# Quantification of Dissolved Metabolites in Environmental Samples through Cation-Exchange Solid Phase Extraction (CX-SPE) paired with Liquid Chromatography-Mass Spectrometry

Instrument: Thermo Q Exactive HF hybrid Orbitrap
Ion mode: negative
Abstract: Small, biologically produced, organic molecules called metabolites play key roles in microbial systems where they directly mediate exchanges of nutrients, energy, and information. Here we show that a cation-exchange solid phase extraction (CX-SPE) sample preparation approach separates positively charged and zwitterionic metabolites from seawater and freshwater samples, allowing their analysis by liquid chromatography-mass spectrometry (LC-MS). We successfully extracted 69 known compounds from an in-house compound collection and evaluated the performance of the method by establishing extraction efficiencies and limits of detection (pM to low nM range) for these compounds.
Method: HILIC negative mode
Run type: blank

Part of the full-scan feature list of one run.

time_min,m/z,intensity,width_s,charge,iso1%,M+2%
19.68,227.069,6.8e4,29,-,-,-
19.68,248.079,4.5e4,8,-,-,-
19.68,174.042,3.8e4,8,-,-,-
19.70,61.036,6.0e4,34,-,-,-
19.70,123.038,5.1e4,16,-,-,-
19.70,121.003,3.8e4,17,-,-,-
19.73,61.027,8.3e4,31,-,-,-
19.73,212.018,8.0e4,51,-,-,-
19.73,114.935,7.6e4,11,-,-,-
19.73,163.051,5.8e4,16,-,-,-
19.73,192.089,5.3e4,12,-,-,-
19.73,328.880,5.2e4,27,-,-,-
19.73,229.073,4.1e4,32,-,-,-
19.73,267.100,4.1e4,36,-,-,-
19.73,120.032,3.9e4,24,-,-,-
19.73,82.960,3.8e4,28,-,-,-
19.73,170.072,3.8e4,5,-,-,-
19.73,231.100,3.8e4,9,-,-,-
19.77,61.017,1.0e5,13,-,-,-
19.80,377.983,3.9e4,16,-,-,-
19.80,286.891,3.8e4,80,-,-,-
19.83,135.038,4.7e4,70,-,-,-
19.83,114.055,3.9e4,18,-,-,-
19.85,61.017,1.2e5,24,-,-,-
19.85,139.062,4.4e4,29,-,-,-
19.87,79.956,3.8e4,33,-,-,-
19.90,145.040,3.8e4,38,-,-,-
19.93,114.935,8.7e4,13,-,-,-
19.93,165.066,3.6e4,12,-,-,-
19.95,61.115,8.6e4,6,-,-,-
19.97,246.898,4.9e4,90,-,-,-
19.98,61.002,1.0e5,4,-,-,-
19.98,61.004,4.5e4,10,-,-,-
20.01,61.027,5.8e4,8,-,-,-
20.05,211.063,4.2e4,13,-,-,-
20.05,118.004,4.1e4,28,-,-,-
20.06,227.058,8.9e4,46,-,-,-
20.06,61.998,6.7e4,46,-,-,-
20.06,103.029,3.8e4,10,-,-,-
20.08,119.060,1.2e5,13,-,-,-
20.08,61.027,6.9e4,9,-,-,-
20.08,108.032,6.0e4,27,-,-,-
20.08,66.017,4.9e4,15,-,-,-
20.08,186.067,3.6e4,18,-,-,-
20.10,61.017,1.6e5,4,-,-,-
20.13,85.003,4.1e4,28,-,-,-
20.13,69.016,4.0e4,12,-,-,-
20.13,124.014,4.0e4,14,-,-,-
20.13,167.046,3.8e4,30,-,-,-
20.15,174.954,8.6e4,171,-,-,-
20.16,61.115,1.7e5,11,-,-,-
20.16,211.277,5.8e4,70,-,-,-
20.16,170.996,4.5e4,29,-,-,-
20.19,232.925,9.0e4,143,-,-,-
20.19,227.064,4.3e4,23,-,-,-
20.19,242.176,4.0e4,46,-,-,-
20.19,61.005,3.9e4,11,-,-,-
20.19,110.071,3.6e4,32,-,-,-
20.24,154.959,4.2e4,83,-,-,-
20.24,119.048,3.9e4,8,-,-,-
20.26,125.899,6.3e4,68,-,-,-
20.26,291.896,3.9e4,11,-,-,-
20.29,61.115,1.2e5,17,-,-,-
20.29,146.965,6.9e4,63,-,-,-
20.34,139.050,1.4e5,56,-,-,-
20.34,112.039,1.0e5,58,-,-,-
20.34,207.052,3.7e4,4,-,-,-
20.36,61.017,1.7e5,5,-,-,-
20.36,151.070,4.5e4,44,-,-,-
20.36,154.025,4.1e4,44,-,-,-
20.36,163.070,4.0e4,20,-,-,-
20.41,269.116,4.4e4,77,-,-,-
20.41,267.100,4.0e4,48,-,-,-
20.41,159.011,3.6e4,22,-,-,-
20.42,61.027,7.4e4,25,-,-,-
20.42,78.958,4.7e4,31,-,-,-
20.44,347.887,5.0e4,12,-,-,-
20.46,204.913,8.3e4,232,-,-,-
20.47,286.891,4.7e4,35,-,-,-
20.47,206.163,4.6e4,65,-,-,-
20.49,227.065,4.9e4,33,-,-,-
20.49,252.101,3.8e4,10,-,-,-
20.51,123.901,1.4e5,104,-,-,-
20.51,350.870,6.0e4,24,-,-,-
20.51,61.009,4.3e4,15,-,-,-
20.52,61.115,1.1e5,11,-,-,-
20.54,223.083,3.8e4,16,-,-,-
20.54,234.933,3.7e4,5,-,-,-
20.55,200.057,1.3e5,22,-,-,-
20.55,211.074,9.4e4,12,-,-,-
20.55,87.019,9.4e4,78,-,-,-
20.55,125.071,6.1e4,23,-,-,-
20.55,215.094,6.0e4,62,-,-,-
20.55,132.039,5.8e4,34,-,-,-
20.55,160.070,5.2e4,18,-,-,-
20.55,126.066,5.1e4,19,-,-,-
20.55,178.073,5.1e4,15,-,-,-
20.55,119.043,4.6e4,32,-,-,-
20.55,194.057,4.2e4,15,-,-,-
20.57,113.035,2.4e5,90,-,-,-
20.57,67.029,2.3e5,63,-,-,-
20.57,400.868,1.9e5,124,-,-,-
20.57,94.004,1.8e5,12,-,-,-
20.57,174.067,1.6e5,34,-,-,-
20.57,176.057,9.4e4,24,-,-,-
20.57,153.030,8.7e4,17,-,-,-
20.57,137.054,6.5e4,12,-,-,-
20.57,149.082,5.5e4,13,-,-,-
20.57,174.042,5.3e4,9,-,-,-
20.57,215.068,5.2e4,74,-,-,-
20.57,218.105,5.1e4,13,-,-,-
20.57,66.017,5.0e4,30,-,-,-
20.57,109.003,4.8e4,30,-,-,-
20.57,188.046,4.7e4,18,-,-,-
20.57,139.014,4.2e4,28,-,-,-
20.57,207.052,4.1e4,16,-,-,-
20.57,110.071,4.1e4,20,-,-,-
20.57,131.061,4.0e4,6,-,-,-
20.57,103.029,3.9e4,29,-,-,-
20.57,157.086,3.9e4,45,-,-,-
20.57,195.067,3.7e4,27,-,-,-
20.59,370.864,7.3e4,25,-,-,-
20.59,61.027,6.4e4,15,-,-,-
20.60,188.094,7.1e4,11,-,-,-
20.60,118.008,4.9e4,84,-,-,-
20.60,141.020,3.8e4,7,-,-,-
20.60,119.048,3.6e4,8,-,-,-
20.62,154.061,1.2e5,14,-,-,-
20.62,135.067,1.0e5,64,-,-,-
20.62,195.088,3.9e4,8,-,-,-
20.62,217.084,3.7e4,34,-,-,-
20.62,83.032,3.6e4,16,-,-,-
20.64,211.063,5.3e4,9,-,-,-
20.64,92.013,4.8e4,16,-,-,-
20.65,202.953,3.8e4,11,-,-,-
20.65,107.060,3.8e4,29,-,-,-
20.65,93.020,3.6e4,6,-,-,-
20.67,61.017,1.7e5,10,-,-,-
20.67,96.987,5.0e4,76,-,-,-
20.67,142.061,4.4e4,15,-,-,-
20.67,259.095,3.9e4,19,-,-,-
20.69,215.010,4.9e4,86,-,-,-
20.69,216.077,3.6e4,9,-,-,-
20.72,242.176,5.0e4,16,-,-,-
20.72,188.065,3.9e4,22,-,-,-
20.73,137.940,2.1e5,64,-,-,-
20.75,61.017,1.1e5,7,-,-,-
20.75,61.027,6.6e4,14,-,-,-
20.78,416.843,5.3e4,91,-,-,-
20.78,157.086,3.7e4,15,-,-,-
20.78,170.996,3.7e4,29,-,-,-
20.80,114.935,9.1e4,42,-,-,-
20.82,61.027,8.9e4,6,-,-,-
20.82,125.899,6.7e4,22,-,-,-
20.82,99.008,3.6e4,11,-,-,-
20.83,61.027,7.2e4,7,-,-,-
20.83,109.941,6.0e4,62,-,-,-
20.83,194.940,5.4e4,45,-,-,-
20.85,159.011,4.5e4,47,-,-,-
20.85,192.089,4.5e4,10,-,-,-
20.91,169.051,1.0e5,27,-,-,-
20.91,112.014,5.4e4,61,-,-,-
20.93,150.030,2.1e5,74,-,-,-
20.93,135.056,2.0e5,49,-,-,-
20.93,92.032,9.4e4,74,-,-,-
20.93,122.071,7.7e4,20,-,-,-
20.93,123.038,6.5e4,30,-,-,-
20.93,186.041,5.1e4,7,-,-,-
20.93,234.100,4.7e4,54,-,-,-
20.93,251.106,4.6e4,20,-,-,-
20.93,83.032,4.0e4,12,-,-,-
20.93,228.051,3.7e4,12,-,-,-
20.93,102.019,3.7e4,17,-,-,-
20.95,92.049,2.1e5,654,-,-,-
20.95,141.000,1.5e5,85,-,-,-
20.95,212.018,8.5e4,43,-,-,-
20.95,168.077,7.6e4,48,-,-,-
20.95,119.035,6.3e4,35,-,-,-
20.95,158.055,5.7e4,28,-,-,-
20.95,96.032,5.0e4,40,-,-,-
20.95,149.083,4.4e4,27,-,-,-
20.95,229.073,4.2e4,21,-,-,-
20.96,93.034,2.0e5,122,-,-,-
20.96,115.029,1.2e5,32,-,-,-
20.96,141.030,1.0e5,44,-,-,-
20.96,164.065,9.2e4,22,-,-,-
20.96,95.060,8.0e4,63,-,-,-
20.96,170.047,6.9e4,34,-,-,-
20.96,258.100,5.2e4,19,-,-,-
20.96,231.089,5.1e4,54,-,-,-
20.96,68.024,4.7e4,18,-,-,-
20.96,93.018,4.6e4,9,-,-,-
20.96,222.078,3.8e4,8,-,-,-
20.98,144.056,2.9e5,40,-,-,-
20.98,89.013,2.6e5,14,-,-,-
20.98,119.060,1.4e5,24,-,-,-
20.98,156.056,1.4e5,13,-,-,-
20.98,183.067,1.4e5,33,-,-,-
20.98,176.046,1.4e5,39,-,-,-
20.98,158.046,1.3e5,74,-,-,-
